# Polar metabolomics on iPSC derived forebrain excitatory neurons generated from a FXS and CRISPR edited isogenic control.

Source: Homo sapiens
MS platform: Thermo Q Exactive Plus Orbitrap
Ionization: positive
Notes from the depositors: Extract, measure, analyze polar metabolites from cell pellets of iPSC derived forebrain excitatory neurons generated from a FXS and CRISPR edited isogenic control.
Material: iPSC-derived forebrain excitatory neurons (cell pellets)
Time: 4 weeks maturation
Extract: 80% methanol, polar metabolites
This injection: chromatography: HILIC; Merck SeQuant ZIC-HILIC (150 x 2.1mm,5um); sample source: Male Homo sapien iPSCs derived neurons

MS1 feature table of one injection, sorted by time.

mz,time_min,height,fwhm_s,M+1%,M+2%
228.086,8.04,1.0e5,16,-,-
204.066,8.04,1.0e5,7,-,-
189.018,8.04,9.9e4,12,-,-
198.080,8.04,9.4e4,16,-,-
180.062,8.04,9.4e4,24,-,-
126.091,8.04,9.3e4,23,-,-
217.067,8.04,8.9e4,10,-,-
85.029,8.04,5.7e4,17,-,-
203.139,8.04,5.4e4,12,-,-
102.065,8.04,4.6e4,9,-,-
83.050,8.04,4.1e4,25,-,-
139.988,8.07,1.5e5,19,-,-
375.117,8.07,1.4e5,12,-,-
214.012,8.07,1.2e5,13,-,-
458.065,8.07,9.6e4,10,-,-
112.112,8.07,5.5e4,10,-,-
291.119,8.07,5.1e4,7,-,-
309.129,8.09,4.4e5,13,12,-
184.073,8.09,4.0e5,23,-,-
184.097,8.09,1.8e5,17,-,-
202.107,8.09,1.5e5,23,-,-
198.112,8.09,1.2e5,32,-,-
284.106,8.09,9.0e4,14,-,-
210.112,8.09,8.1e4,14,-,-
160.097,8.09,8.0e4,13,-,-
159.149,8.12,3.4e5,22,-,-
259.107,8.12,1.2e5,16,-,-
142.123,8.12,1.1e5,27,-,-
399.137,8.12,1.1e5,6,-,-
118.091,8.12,9.7e4,69,-,-
116.107,8.12,7.9e4,20,-,-
336.087,8.14,1.6e5,13,-,-
389.179,8.14,1.6e5,9,-,-
362.083,8.14,1.3e5,12,-,-
111.044,8.14,1.2e5,20,-,-
117.102,8.14,1.1e5,45,-,-
89.108,8.14,1.0e5,55,-,-
133.063,8.14,1.0e5,10,-,-
125.000,8.14,9.2e4,13,-,-
169.134,8.14,9.1e4,22,-,-
